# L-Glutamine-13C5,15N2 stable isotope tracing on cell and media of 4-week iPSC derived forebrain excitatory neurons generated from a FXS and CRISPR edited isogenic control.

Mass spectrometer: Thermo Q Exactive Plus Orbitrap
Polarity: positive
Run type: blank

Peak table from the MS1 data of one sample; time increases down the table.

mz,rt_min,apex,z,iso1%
404.152,7.29,2.0e5,-,-
561.176,7.29,1.4e5,-,-
300.159,7.29,1.2e5,-,-
553.159,7.29,1.2e5,-,-
100.051,7.29,7.3e4,-,-
366.062,7.31,5.5e5,1,19
157.134,7.31,4.2e5,-,-
476.209,7.31,2.1e5,-,-
372.070,7.31,1.9e5,-,-
237.090,7.31,1.5e5,-,-
134.118,7.31,1.1e5,-,-
127.123,7.31,1.1e5,-,-
353.191,7.33,5.0e5,-,-
222.097,7.33,2.6e5,-,-
228.232,7.33,1.8e5,-,-
357.023,7.33,1.2e5,-,-
325.052,7.33,1.0e5,-,-
135.092,7.33,7.9e4,-,-
383.217,7.33,6.8e4,-,-
276.196,7.36,9.3e5,-,-
244.064,7.36,8.8e5,-,-
432.080,7.36,5.2e5,-,-
178.123,7.36,4.9e5,-,-
354.102,7.36,2.8e5,-,-
298.129,7.36,1.6e5,-,-
213.094,7.36,1.5e5,-,-
198.112,7.36,1.4e5,-,-
431.083,7.36,1.3e5,-,-
82.026,7.36,1.2e5,-,-
119.086,7.36,1.0e5,-,-
164.070,7.36,8.7e4,-,-
220.118,7.36,7.1e4,-,-
192.087,7.38,6.5e5,-,-
210.076,7.38,2.2e5,-,-
274.074,7.38,2.1e5,-,-
156.984,7.38,1.4e5,-,-
497.059,7.38,1.3e5,-,-
172.043,7.38,1.1e5,-,-
117.066,7.38,9.0e4,-,-
101.060,7.38,7.9e4,-,-
340.259,7.38,7.3e4,-,-
160.060,7.38,6.1e4,-,-
158.154,7.40,9.3e5,1,14
218.102,7.40,4.1e5,-,-
711.069,7.40,3.7e5,-,-
200.092,7.40,2.9e5,-,-
190.071,7.40,2.9e5,-,-
85.029,7.40,2.8e5,-,-
338.050,7.40,2.7e5,-,-
340.047,7.40,2.6e5,-,-
208.082,7.40,2.2e5,-,-
499.056,7.40,2.2e5,-,-
446.053,7.40,2.2e5,-,-
212.085,7.40,2.0e5,-,-
709.071,7.40,1.6e5,-,-
285.046,7.40,1.5e5,-,-
448.050,7.40,1.3e5,-,-
179.041,7.40,1.3e5,-,-
130.050,7.40,1.2e5,-,-
501.054,7.40,1.2e5,-,-
180.066,7.40,1.2e5,-,-
365.207,7.40,1.2e5,-,-
342.044,7.40,1.1e5,-,-
336.053,7.40,1.1e5,-,-
115.051,7.40,1.1e5,-,-
129.055,7.40,7.0e4,-,-
713.067,7.43,5.7e5,-,-
239.139,7.43,5.5e5,-,-
715.064,7.43,4.1e5,-,-
80.948,7.43,2.6e5,-,-
199.108,7.43,2.3e5,-,-
444.057,7.43,2.2e5,-,-
391.053,7.43,1.8e5,-,-
717.060,7.43,1.7e5,-,-
94.066,7.43,1.5e5,-,-
193.134,7.43,1.5e5,-,-
265.105,7.43,1.5e5,-,-
177.044,7.43,1.3e5,-,-
170.081,7.43,1.2e5,-,-
82.945,7.43,1.1e5,-,-
100.040,7.43,8.9e4,-,-
129.068,7.43,8.4e4,-,-
184.030,7.43,7.8e4,-,-
351.115,7.43,7.6e4,-,-
167.081,7.45,3.8e5,-,-
386.092,7.45,3.8e5,-,-
310.130,7.45,2.4e5,-,-
388.107,7.45,2.3e5,-,-
198.011,7.45,2.1e5,-,-
202.068,7.45,2.1e5,-,-
156.066,7.45,1.4e5,-,-
158.118,7.45,1.4e5,-,-
178.086,7.45,9.5e4,-,-
127.050,7.45,7.8e4,-,-
196.098,7.48,7.6e5,-,-
214.108,7.48,4.2e5,-,-
236.104,7.48,3.0e5,-,-
231.145,7.48,2.4e5,-,-
340.065,7.48,1.5e5,-,-
384.041,7.48,1.0e5,-,-
163.133,7.48,8.9e4,-,-
115.087,7.50,8.9e5,-,-
326.082,7.50,7.3e5,-,-
266.123,7.50,6.6e5,-,-
263.070,7.50,4.5e5,-,-
85.077,7.50,2.2e5,-,-
223.075,7.50,1.9e5,-,-
142.134,7.50,1.9e5,-,-
84.045,7.50,1.9e5,-,-
131.082,7.50,1.0e5,-,-
281.142,7.50,8.1e4,-,-
381.150,7.52,7.0e5,-,-
114.055,7.52,4.2e5,-,-
205.068,7.52,4.0e5,-,-
607.193,7.52,3.5e5,-,-
229.130,7.52,2.1e5,-,-
99.092,7.52,1.7e5,-,-
71.033,7.52,1.2e5,-,-
124.041,7.52,7.8e4,-,-
542.200,7.55,6.5e5,-,-
89.108,7.55,2.4e5,-,-
493.206,7.55,2.3e5,-,-
98.072,7.55,2.3e5,-,-
164.092,7.55,2.2e5,-,-
280.169,7.55,2.1e5,-,-
364.121,7.55,2.0e5,-,-
394.164,7.55,1.8e5,-,-
140.071,7.55,1.8e5,-,-
248.113,7.55,1.7e5,-,-
156.102,7.55,1.3e5,-,-
212.212,7.55,1.3e5,-,-
156.138,7.55,1.1e5,-,-
515.189,7.57,7.8e5,-,-
593.198,7.57,6.8e5,-,-
70.066,7.57,4.4e5,-,-
525.209,7.57,4.2e5,-,-
190.107,7.57,3.9e5,-,-
132.066,7.57,3.4e5,-,-
503.227,7.57,3.4e5,-,-
255.135,7.57,1.8e5,-,-
112.095,7.57,1.7e5,-,-
138.055,7.57,1.7e5,-,-
360.096,7.57,1.6e5,-,-
571.215,7.57,1.6e5,-,-
126.066,7.57,1.4e5,-,-
233.107,7.57,1.4e5,-,-
146.092,7.57,1.3e5,-,-
82.066,7.57,1.3e5,-,-
73.200,7.57,1.1e5,-,-
228.123,7.57,1.0e5,-,-
585.196,7.59,4.0e5,-,-
520.217,7.59,3.3e5,-,-
472.183,7.59,3.3e5,-,-
247.140,7.59,3.0e5,-,-
347.094,7.59,2.9e5,-,-
194.118,7.59,2.9e5,-,-
354.079,7.59,2.8e5,-,-
313.086,7.59,2.7e5,-,-
198.076,7.59,2.4e5,-,-
508.124,7.59,2.4e5,-,-
112.076,7.59,2.3e5,-,-
195.106,7.59,2.1e5,-,-
76.024,7.59,1.9e5,-,-
134.081,7.59,1.9e5,-,-
601.176,7.59,1.8e5,-,-
256.115,7.59,1.8e5,-,-
465.156,7.59,1.7e5,-,-
241.129,7.59,1.7e5,-,-
414.178,7.59,1.7e5,-,-
88.078,7.59,1.4e5,-,-
183.078,7.59,9.5e4,-,-
180.102,7.59,9.3e4,-,-
470.167,7.62,1.0e6,1,28
491.153,7.62,6.8e5,-,-
70.529,7.62,5.5e5,-,-
260.110,7.62,5.4e5,-,-
484.151,7.62,3.3e5,-,-
382.110,7.62,3.2e5,-,-
469.171,7.62,2.4e5,-,-
660.225,7.62,2.3e5,-,-
182.165,7.62,2.0e5,-,-
140.082,7.62,1.9e5,-,-
141.102,7.62,1.7e5,-,-
75.058,7.62,1.6e5,-,-
136.087,7.62,1.6e5,-,-
159.149,7.62,1.5e5,-,-
278.248,7.62,1.4e5,-,-
73.028,7.62,1.1e5,-,-
108.045,7.62,1.0e5,-,-
222.122,7.62,9.9e4,-,-
202.107,7.64,6.4e5,-,-
276.144,7.64,4.0e5,-,-
172.116,7.64,3.4e5,-,-
231.134,7.64,2.2e5,-,-
672.211,7.64,2.0e5,-,-
101.071,7.64,2.0e5,-,-
304.046,7.64,1.8e5,-,-
320.084,7.64,1.4e5,-,-
156.150,7.64,1.3e5,-,-
79.042,7.64,1.0e5,-,-
